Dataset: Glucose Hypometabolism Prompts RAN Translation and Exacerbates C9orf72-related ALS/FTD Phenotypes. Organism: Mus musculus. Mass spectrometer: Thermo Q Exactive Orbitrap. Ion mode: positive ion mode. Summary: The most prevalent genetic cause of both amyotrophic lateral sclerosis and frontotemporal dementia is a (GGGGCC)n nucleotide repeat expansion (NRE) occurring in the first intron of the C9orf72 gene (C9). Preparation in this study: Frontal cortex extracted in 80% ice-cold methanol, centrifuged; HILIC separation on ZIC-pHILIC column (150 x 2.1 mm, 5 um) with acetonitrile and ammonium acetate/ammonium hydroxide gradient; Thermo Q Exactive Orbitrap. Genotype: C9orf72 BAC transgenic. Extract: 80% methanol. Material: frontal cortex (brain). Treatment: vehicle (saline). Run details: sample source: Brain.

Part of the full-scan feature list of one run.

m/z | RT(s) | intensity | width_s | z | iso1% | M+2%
423.139 | 702 | 4.5e4 | 10 | - | - | -
587.064 | 702 | 4.5e4 | 11 | - | - | -
205.118 | 702 | 4.0e4 | 9 | - | - | -
393.296 | 702 | 3.6e4 | 17 | - | - | -
637.132 | 702 | 3.6e4 | 10 | - | - | -
119.060 | 702 | 3.5e4 | 22 | - | - | -
140.034 | 702 | 2.6e4 | 13 | - | - | -
214.144 | 702 | 2.4e4 | 12 | - | - | -
305.026 | 703 | 2.9e5 | 17 | - | - | -
565.081 | 703 | 1.9e5 | 10 | - | - | -
446.045 | 703 | 1.1e5 | 13 | - | - | -
706.100 | 703 | 8.8e4 | 9 | - | - | -
127.050 | 703 | 5.0e4 | 35 | - | - | -
847.117 | 703 | 4.7e4 | 6 | - | - | -
607.037 | 703 | 4.3e4 | 7 | - | - | -
590.126 | 703 | 3.9e4 | 11 | - | - | -
319.123 | 703 | 3.2e4 | 11 | - | - | -
216.160 | 703 | 2.9e4 | 358 | - | - | -
730.044 | 703 | 2.8e4 | 5 | - | - | -
268.102 | 704 | 3.1e5 | 27 | 1 | 11 | -
183.052 | 704 | 1.2e5 | 14 | - | - | -
143.023 | 704 | 1.2e5 | 15 | - | - | -
290.144 | 704 | 1.1e5 | 10 | - | - | -
335.134 | 704 | 1.1e5 | 23 | 1 | 19 | -
263.086 | 704 | 8.2e4 | 11 | - | - | -
117.102 | 704 | 5.8e4 | 32 | - | - | -
146.165 | 704 | 5.4e4 | 25 | - | - | -
508.169 | 704 | 5.3e4 | 21 | - | - | -
199.107 | 704 | 2.8e4 | 16 | - | - | -
92.070 | 704 | 2.7e4 | 15 | - | - | -
99.055 | 705 | 7.2e4 | 27 | - | - | -
562.093 | 705 | 6.6e4 | 10 | - | - | -
179.982 | 705 | 5.8e4 | 30 | - | - | -
174.076 | 705 | 5.5e4 | 28 | - | - | -
165.113 | 705 | 4.9e4 | 309 | - | - | -
126.102 | 705 | 4.6e4 | 23 | - | - | -
443.081 | 705 | 4.5e4 | 15 | - | - | -
162.054 | 705 | 2.6e4 | 16 | - | - | -
188.127 | 705 | 2.3e4 | 12 | - | - | -
198.167 | 707 | 5.0e4 | 371 | - | - | -
138.066 | 707 | 3.1e4 | 24 | - | - | -
187.180 | 707 | 3.1e4 | 9 | - | - | -
210.169 | 707 | 2.6e4 | 16 | - | - | -
302.062 | 708 | 2.5e5 | 18 | - | - | -
260.052 | 708 | 1.5e5 | 12 | - | - | -
200.022 | 708 | 3.3e4 | 29 | - | - | -
145.133 | 708 | 3.0e4 | 16 | - | - | -
795.098 | 708 | 2.7e4 | 6 | - | - | -
259.112 | 708 | 2.5e4 | 18 | - | - | -
100.039 | 708 | 2.3e4 | 15 | - | - | -
252.072 | 709 | 2.1e5 | 11 | - | - | -
513.063 | 709 | 1.4e5 | 10 | - | - | -
327.007 | 709 | 6.8e4 | 24 | - | - | -
654.081 | 709 | 5.9e4 | 9 | - | - | -
133.049 | 709 | 3.9e4 | 9 | - | - | -
537.007 | 709 | 3.0e4 | 7 | - | - | -
281.020 | 709 | 2.6e4 | 10 | - | - | -
176.066 | 710 | 2.6e5 | 10 | - | - | -
372.044 | 710 | 2.0e5 | 10 | - | - | -
248.052 | 710 | 1.6e5 | 11 | - | - | -
284.052 | 710 | 1.2e5 | 14 | - | - | -
274.067 | 710 | 1.1e5 | 11 | - | - | -
195.005 | 710 | 8.3e4 | 11 | - | - | -
98.984 | 710 | 7.9e4 | 11 | - | - | -
185.989 | 710 | 5.7e4 | 17 | - | - | -
535.044 | 710 | 5.2e4 | 9 | - | - | -
233.914 | 710 | 4.5e4 | 23 | - | - | -
82.048 | 710 | 4.4e4 | 180 | - | - | -
204.122 | 710 | 4.4e4 | 50 | - | - | -
162.112 | 710 | 4.4e4 | 44 | - | - | -
125.090 | 710 | 2.6e4 | 5 | - | - | -
186.112 | 710 | 2.1e4 | 9 | - | - | -
173.020 | 712 | 2.0e5 | 12 | - | - | -
116.010 | 712 | 1.6e5 | 12 | - | - | -
140.010 | 712 | 1.5e5 | 12 | - | - | -
115.039 | 712 | 4.5e4 | 10 | - | - | -
150.076 | 712 | 3.8e4 | 11 | - | - | -
314.038 | 712 | 3.3e4 | 7 | - | - | -
163.126 | 712 | 2.7e4 | 9 | - | - | -
182.031 | 712 | 2.5e4 | 24 | - | - | -
224.185 | 712 | 2.4e4 | 12 | - | - | -
209.138 | 712 | 2.2e4 | 10 | - | - | -
202.070 | 713 | 2.3e5 | 10 | - | - | -
394.026 | 713 | 1.4e5 | 12 | - | - | -
364.062 | 713 | 2.8e4 | 9 | - | - | -
226.118 | 713 | 2.8e4 | 13 | - | - | -
238.091 | 714 | 1.4e5 | 21 | - | - | -
261.119 | 714 | 1.3e5 | 11 | - | - | -
230.101 | 714 | 4.1e4 | 16 | - | - | -
227.060 | 714 | 3.7e4 | 39 | - | - | -
324.044 | 714 | 3.1e4 | 17 | - | - | -
219.174 | 714 | 2.4e4 | 12 | - | - | -
242.076 | 715 | 2.3e5 | 12 | - | - | -
253.007 | 715 | 2.1e5 | 15 | - | - | -
164.143 | 715 | 5.2e4 | 367 | - | - | -
252.143 | 715 | 5.1e4 | 39 | - | - | -
364.992 | 715 | 4.0e4 | 26 | - | - | -
163.125 | 715 | 3.4e4 | 53 | - | - | -
361.037 | 715 | 3.0e4 | 13 | - | - | -
255.063 | 717 | 1.2e5 | 8 | - | - | -
400.242 | 717 | 9.5e4 | 34 | - | - | -
701.095 | 717 | 8.4e4 | 12 | - | - | -
126.091 | 717 | 5.5e4 | 44 | - | - | -
339.055 | 717 | 5.0e4 | 11 | - | - | -
209.058 | 717 | 4.4e4 | 13 | - | - | -
147.070 | 717 | 3.4e4 | 28 | - | - | -
251.069 | 717 | 3.4e4 | 29 | - | - | -
209.020 | 717 | 3.2e4 | 7 | - | - | -
161.992 | 717 | 3.0e4 | 20 | - | - | -
234.096 | 717 | 2.9e4 | 23 | - | - | -
222.000 | 717 | 2.9e4 | 16 | - | - | -
213.159 | 717 | 2.7e4 | 15 | - | - | -
176.961 | 717 | 2.5e4 | 11 | - | - | -
582.059 | 718 | 1.1e5 | 12 | - | - | -
245.056 | 718 | 1.0e5 | 11 | - | - | -
148.054 | 718 | 8.5e4 | 23 | - | - | -
148.055 | 718 | 7.2e4 | 13 | - | - | -
346.125 | 718 | 4.5e4 | 11 | - | - | -
259.092 | 718 | 4.3e4 | 6 | - | - | -
156.065 | 718 | 3.7e4 | 59 | - | - | -
157.133 | 718 | 3.7e4 | 361 | - | - | -
134.049 | 718 | 3.4e4 | 12 | - | - | -
323.108 | 718 | 3.3e4 | 13 | - | - | -
530.067 | 718 | 3.3e4 | 8 | - | - | -
212.031 | 718 | 3.2e4 | 11 | - | - | -
120.966 | 718 | 3.1e4 | 24 | - | - | -
365.206 | 718 | 2.9e4 | 23 | - | - | -
251.184 | 718 | 2.8e4 | 34 | - | - | -
134.027 | 718 | 2.7e4 | 11 | - | - | -
723.077 | 718 | 2.2e4 | 7 | - | - | -
250.091 | 719 | 1.8e5 | 11 | - | - | -
317.073 | 719 | 1.8e5 | 11 | - | - | -
262.139 | 719 | 1.6e5 | 11 | - | - | -
199.034 | 719 | 1.3e5 | 12 | - | - | -
206.065 | 719 | 1.2e5 | 12 | - | - | -
292.113 | 719 | 1.2e5 | 17 | - | - | -
122.081 | 719 | 5.2e4 | 29 | - | - | -
112.112 | 719 | 4.8e4 | 356 | - | - | -
346.159 | 719 | 4.6e4 | 16 | - | - | -
198.017 | 719 | 4.5e4 | 7 | - | - | -
269.073 | 719 | 4.4e4 | 7 | - | - | -
330.984 | 719 | 4.4e4 | 8 | - | - | -
148.068 | 719 | 3.7e4 | 14 | - | - | -
284.084 | 719 | 3.3e4 | 20 | - | - | -
162.021 | 719 | 2.3e4 | 32 | - | - | -
172.115 | 720 | 2.2e5 | 23 | - | - | -
187.071 | 720 | 1.3e5 | 11 | - | - | -
230.042 | 720 | 1.3e5 | 17 | - | - | -
241.985 | 720 | 9.2e4 | 14 | - | - | -
297.980 | 720 | 8.7e4 | 10 | - | - | -
122.027 | 720 | 7.8e4 | 32 | - | - | -
79.989 | 720 | 5.7e4 | 13 | - | - | -
236.095 | 720 | 4.4e4 | 15 | - | - | -
156.026 | 720 | 4.0e4 | 11 | - | - | -
339.068 | 720 | 2.9e4 | 5 | - | - | -
84.057 | 720 | 2.9e4 | 39 | - | - | -
304.160 | 721 | 2.2e5 | 11 | - | - | -
175.071 | 721 | 1.9e5 | 14 | - | - | -
276.013 | 721 | 1.8e5 | 10 | - | - | -
199.034 | 721 | 1.6e5 | 6 | - | - | -
157.060 | 721 | 1.4e5 | 17 | - | - | -
276.154 | 721 | 1.3e5 | 11 | - | - | -
564.096 | 721 | 1.2e5 | 11 | - | - | -
182.063 | 721 | 1.1e5 | 11 | - | - | -
285.120 | 721 | 1.1e5 | 23 | - | - | -
217.081 | 721 | 1.0e5 | 17 | - | - | -
193.081 | 721 | 9.4e4 | 11 | - | - | -
177.052 | 721 | 8.7e4 | 12 | - | - | -
308.071 | 721 | 8.2e4 | 27 | - | - | -
353.990 | 721 | 6.4e4 | 6 | - | - | -
133.060 | 721 | 6.2e4 | 28 | - | - | -
194.048 | 721 | 6.1e4 | 17 | - | - | -
210.075 | 721 | 6.0e4 | 8 | - | - | -
309.164 | 721 | 6.0e4 | 17 | - | - | -
331.075 | 721 | 5.9e4 | 17 | - | - | -
157.097 | 721 | 4.5e4 | 358 | - | - | -
409.123 | 721 | 2.9e4 | 21 | - | - | -
550.108 | 721 | 2.7e4 | 7 | - | - | -
246.133 | 721 | 2.4e4 | 10 | - | - | -
240.060 | 721 | 2.2e4 | 5 | - | - | -
220.018 | 723 | 2.5e5 | 23 | - | - | -
500.089 | 723 | 8.4e4 | 10 | - | - | -
389.047 | 723 | 8.3e4 | 10 | - | - | -
347.024 | 723 | 7.4e4 | 12 | - | - | -
74.023 | 723 | 7.3e4 | 16 | - | - | -
257.088 | 723 | 6.0e4 | 14 | - | - | -
254.031 | 723 | 5.9e4 | 12 | - | - | -
466.060 | 723 | 5.3e4 | 11 | - | - | -
235.992 | 723 | 4.9e4 | 22 | - | - | -
260.033 | 723 | 4.7e4 | 12 | - | - | -
383.216 | 723 | 4.1e4 | 44 | - | - | -
135.041 | 723 | 4.0e4 | 8 | - | - | -
389.130 | 723 | 3.7e4 | 15 | - | - | -
375.060 | 723 | 3.4e4 | 6 | - | - | -
279.117 | 723 | 3.2e4 | 28 | - | - | -
273.118 | 723 | 3.2e4 | 7 | - | - | -
221.076 | 724 | 1.2e5 | 17 | - | - | -
198.044 | 724 | 1.1e5 | 10 | - | - | -
290.133 | 724 | 9.3e4 | 10 | - | - | -
308.108 | 724 | 8.1e4 | 22 | - | - | -
569.053 | 724 | 7.6e4 | 12 | - | - | -
198.022 | 724 | 6.8e4 | 7 | - | - | -
136.049 | 724 | 6.7e4 | 14 | - | - | -
296.054 | 724 | 6.4e4 | 14 | - | - | -
484.275 | 724 | 6.2e4 | 13 | - | - | -
213.048 | 724 | 5.8e4 | 11 | - | - | -
185.114 | 724 | 5.5e4 | 21 | - | - | -
198.054 | 724 | 5.1e4 | 10 | - | - | -
223.089 | 724 | 4.1e4 | 12 | - | - | -
178.105 | 724 | 3.8e4 | 17 | - | - | -
163.139 | 724 | 3.7e4 | 11 | - | - | -
150.058 | 724 | 3.1e4 | 53 | - | - | -
239.138 | 725 | 1.4e5 | 259 | - | - | -
342.068 | 725 | 1.3e5 | 11 | - | - | -
395.066 | 725 | 1.1e5 | 18 | - | - | -
176.061 | 725 | 8.4e4 | 16 | - | - | -
212.042 | 725 | 5.8e4 | 8 | - | - | -
506.012 | 725 | 5.6e4 | 13 | - | - | -
132.065 | 725 | 5.3e4 | 360 | - | - | -
112.075 | 725 | 4.6e4 | 361 | - | - | -
392.286 | 725 | 3.8e4 | 157 | - | - | -
319.123 | 725 | 3.5e4 | 18 | - | - | -
193.133 | 725 | 3.0e4 | 37 | - | - | -
145.133 | 725 | 2.7e4 | 330 | - | - | -
113.090 | 725 | 2.3e4 | 15 | - | - | -
214.144 | 725 | 2.3e4 | 331 | - | - | -
219.097 | 726 | 1.2e5 | 12 | - | - | -
212.148 | 726 | 5.5e4 | 71 | - | - | -
217.106 | 726 | 3.9e4 | 41 | - | - | -
278.097 | 726 | 3.5e4 | 7 | - | - | -
133.076 | 726 | 3.4e4 | 59 | - | - | -
261.045 | 726 | 3.1e4 | 13 | - | - | -
226.118 | 726 | 2.1e4 | 6 | - | - | -
216.086 | 727 | 2.8e5 | 11 | 1 | 9 | -
450.017 | 727 | 2.2e5 | 15 | - | - | -
228.122 | 727 | 5.1e4 | 51 | - | - | -
154.086 | 727 | 4.0e4 | 61 | - | - | -
263.106 | 727 | 3.9e4 | 22 | - | - | -
234.109 | 727 | 2.7e4 | 10 | - | - | -
248.086 | 729 | 7.3e4 | 15 | - | - | -
405.198 | 729 | 4.9e4 | 28 | - | - | -
256.164 | 729 | 3.7e4 | 34 | - | - | -
153.077 | 729 | 2.8e4 | 275 | - | - | -
75.100 | 729 | 2.3e4 | 327 | - | - | -
296.096 | 729 | 2.1e4 | 11 | - | - | -
195.122 | 730 | 1.8e5 | 78 | - | - | -
257.148 | 730 | 6.0e4 | 34 | - | - | -
245.041 | 730 | 3.4e4 | 12 | - | - | -
227.114 | 730 | 3.1e4 | 7 | - | - | -
313.175 | 730 | 1.9e4 | 25 | - | - | -
177.102 | 731 | 2.6e5 | 26 | - | - | -
469.048 | 731 | 1.2e5 | 11 | - | - | -
346.039 | 731 | 7.6e4 | 10 | - | - | -
615.152 | 731 | 6.0e4 | 12 | - | - | -
588.084 | 731 | 3.3e4 | 9 | - | - | -
174.112 | 731 | 3.1e4 | 328 | - | - | -
263.027 | 731 | 3.1e4 | 43 | - | - | -
451.020 | 731 | 2.6e4 | 9 | - | - | -
684.199 | 731 | 1.9e4 | 22 | - | - | -
241.048 | 732 | 2.9e5 | 12 | - | - | -
338.075 | 732 | 1.3e5 | 11 | - | - | -
285.068 | 732 | 7.7e4 | 10 | - | - | -
357.054 | 732 | 6.6e4 | 13 | - | - | -
263.086 | 732 | 5.1e4 | 10 | - | - | -
290.145 | 732 | 4.6e4 | 10 | - | - | -
394.126 | 732 | 3.8e4 | 10 | - | - | -
405.007 | 732 | 3.5e4 | 9 | - | - | -
827.919 | 732 | 3.0e4 | 11 | - | - | -
164.081 | 732 | 2.8e4 | 160 | - | - | -
108.068 | 732 | 2.5e4 | 159 | - | - | -
182.031 | 732 | 2.4e4 | 10 | - | - | -
630.068 | 733 | 1.5e5 | 10 | 1 | 21 | -
190.107 | 733 | 1.3e5 | 70 | - | - | -
271.035 | 733 | 8.7e4 | 10 | - | - | -
244.092 | 733 | 8.4e4 | 12 | - | - | -
230.149 | 733 | 2.9e4 | 10 | - | - | -
257.099 | 733 | 2.8e4 | 6 | - | - | -
136.021 | 733 | 2.8e4 | 354 | - | - | -
620.098 | 733 | 2.5e4 | 11 | - | - | -
182.081 | 733 | 2.4e4 | 191 | - | - | -
132.071 | 733 | 2.3e4 | 57 | - | - | -
248.096 | 733 | 2.0e4 | 7 | - | - | -
422.034 | 735 | 6.7e4 | 19 | - | - | -
828.087 | 735 | 4.6e4 | 14 | - | - | -
140.070 | 735 | 4.3e4 | 364 | - | - | -
291.154 | 735 | 3.3e4 | 6 | - | - | -
652.050 | 735 | 3.3e4 | 6 | - | - | -
130.122 | 735 | 3.2e4 | 32 | - | - | -
141.102 | 735 | 3.0e4 | 325 | - | - | -
490.072 | 735 | 2.9e4 | 10 | - | - | -
537.164 | 735 | 1.7e4 | 13 | - | - | -
371.035 | 736 | 1.8e5 | 10 | - | - | -
237.107 | 736 | 8.2e4 | 10 | - | - | -
709.933 | 736 | 7.0e4 | 12 | - | - | -
100.112 | 736 | 6.5e4 | 355 | - | - | -
140.037 | 736 | 4.4e4 | 9 | - | - | -
120.055 | 736 | 4.1e4 | 364 | - | - | -
273.147 | 736 | 3.8e4 | 6 | - | - | -
126.102 | 736 | 3.3e4 | 13 | - | - | -
168.076 | 736 | 2.2e4 | 127 | - | - | -
161.091 | 736 | 2.1e4 | 11 | - | - | -
170.117 | 736 | 2.0e4 | 23 | - | - | -
247.093 | 737 | 2.2e5 | 15 | - | - | -
709.790 | 737 | 5.4e4 | 18 | - | - | -
710.076 | 737 | 4.6e4 | 19 | - | - | -
621.192 | 737 | 3.2e4 | 9 | - | - | -
621.317 | 737 | 2.5e4 | 16 | - | - | -
188.055 | 738 | 6.3e4 | 10 | - | - | -
233.041 | 738 | 5.2e4 | 10 | - | - | -
212.083 | 738 | 4.6e4 | 15 | - | - | -
351.040 | 738 | 3.1e4 | 16 | - | - | -
296.097 | 738 | 2.0e4 | 13 | - | - | -
234.133 | 738 | 1.8e4 | 50 | - | - | -
255.063 | 740 | 7.4e4 | 10 | - | - | -
706.063 | 740 | 6.4e4 | 8 | - | - | -
212.084 | 740 | 5.2e4 | 45 | - | - | -
213.093 | 740 | 3.9e4 | 83 | - | - | -
710.219 | 740 | 3.3e4 | 27 | - | - | -
215.094 | 740 | 3.1e4 | 27 | - | - | -
251.184 | 740 | 3.0e4 | 165 | - | - | -
199.107 | 740 | 2.6e4 | 330 | - | - | -
154.060 | 740 | 2.1e4 | 110 | - | - | -
183.076 | 740 | 1.9e4 | 110 | - | - | -
645.129 | 740 | 1.8e4 | 5 | - | - | -
168.065 | 741 | 2.0e5 | 10 | - | - | -
447.030 | 741 | 4.6e4 | 8 | - | - | -
127.039 | 741 | 2.9e4 | 11 | - | - | -
459.900 | 741 | 2.4e4 | 17 | - | - | -
266.086 | 741 | 2.1e4 | 23 | - | - | -
232.169 | 741 | 2.1e4 | 109 | - | - | -
253.007 | 742 | 2.3e5 | 13 | - | - | -
487.115 | 742 | 1.2e5 | 11 | 1 | 22 | -
218.983 | 742 | 4.5e4 | 15 | - | - | -
373.910 | 742 | 3.2e4 | 17 | - | - | -
621.444 | 742 | 2.7e4 | 9 | - | - | -
557.858 | 742 | 2.4e4 | 17 | - | - | -
336.893 | 743 | 2.0e5 | 19 | - | - | -
97.028 | 743 | 1.8e5 | 10 | - | - | -
112.050 | 743 | 1.4e5 | 29 | - | - | -
353.919 | 743 | 1.1e5 | 22 | - | - | -
140.010 | 743 | 1.1e5 | 11 | - | - | -
400.899 | 743 | 5.9e4 | 10 | - | - | -
176.961 | 743 | 5.1e4 | 14 | - | - | -
116.052 | 743 | 4.2e4 | 18 | - | - | -
531.862 | 743 | 4.1e4 | 18 | - | - | -
540.832 | 743 | 4.1e4 | 19 | - | - | -
212.104 | 743 | 4.0e4 | 13 | - | - | -
316.960 | 743 | 3.7e4 | 15 | - | - | -
218.942 | 743 | 2.9e4 | 17 | - | - | -
654.767 | 743 | 2.8e4 | 17 | - | - | -
370.958 | 743 | 2.7e4 | 6 | - | - | -
392.913 | 743 | 2.4e4 | 8 | - | - | -
472.906 | 743 | 2.0e4 | 9 | - | - | -
671.794 | 743 | 1.8e4 | 14 | - | - | -
433.885 | 745 | 2.4e5 | 17 | - | - | -
438.841 | 745 | 2.1e5 | 19 | - | - | -
254.041 | 745 | 1.2e5 | 10 | - | - | -
116.010 | 745 | 7.3e4 | 13 | - | - | -
196.960 | 745 | 7.1e4 | 10 | - | - | -
256.927 | 745 | 5.9e4 | 9 | - | - | -
98.984 | 745 | 5.5e4 | 11 | - | - | -
292.078 | 745 | 5.0e4 | 14 | - | - | -
262.138 | 745 | 4.9e4 | 13 | - | - | -
279.004 | 745 | 3.1e4 | 19 | - | - | -
202.107 | 745 | 2.8e4 | 327 | - | - | -
195.005 | 745 | 2.7e4 | 10 | - | - | -
125.090 | 745 | 2.5e4 | 199 | - | - | -
294.937 | 745 | 2.4e4 | 6 | - | - | -
476.825 | 745 | 1.7e4 | 11 | - | - | -
379.935 | 745 | 1.6e4 | 15 | - | - | -
450.924 | 746 | 4.7e4 | 10 | - | - | -
573.818 | 746 | 3.6e4 | 18 | - | - | -
260.010 | 746 | 2.8e4 | 30 | - | - | -
213.987 | 746 | 2.6e4 | 5 | - | - | -
108.044 | 746 | 2.5e4 | 39 | - | - | -
311.963 | 746 | 2.4e4 | 11 | - | - | -
507.917 | 746 | 2.3e4 | 6 | - | - | -
357.932 | 746 | 2.2e4 | 14 | - | - | -
103.955 | 746 | 1.7e4 | 11 | - | - | -
212.105 | 747 | 4.9e4 | 23 | - | - | -
163.139 | 747 | 3.5e4 | 9 | - | - | -
477.911 | 747 | 3.1e4 | 18 | - | - | -
304.078 | 747 | 2.8e4 | 14 | - | - | -
578.772 | 747 | 2.7e4 | 21 | - | - | -
414.895 | 747 | 2.5e4 | 15 | - | - | -
290.145 | 747 | 2.3e4 | 10 | - | - | -
514.835 | 747 | 2.0e4 | 15 | - | - | -
556.791 | 747 | 2.0e4 | 9 | - | - | -
414.882 | 749 | 2.8e4 | 37 | - | - | -
284.010 | 749 | 2.0e4 | 18 | - | - | -
167.045 | 749 | 1.6e4 | 27 | - | - | -
460.822 | 750 | 5.1e4 | 23 | - | - | -
260.052 | 750 | 4.4e4 | 15 | - | - | -
536.817 | 750 | 2.0e4 | 13 | - | - | -
291.129 | 751 | 2.9e5 | 10 | 1 | 12 | -
243.026 | 751 | 2.2e5 | 11 | - | - | -
191.066 | 751 | 1.3e5 | 13 | - | - | -
283.018 | 751 | 5.5e4 | 15 | - | - | -
676.750 | 751 | 2.4e4 | 13 | - | - | -
493.852 | 751 | 1.8e4 | 18 | - | - | -
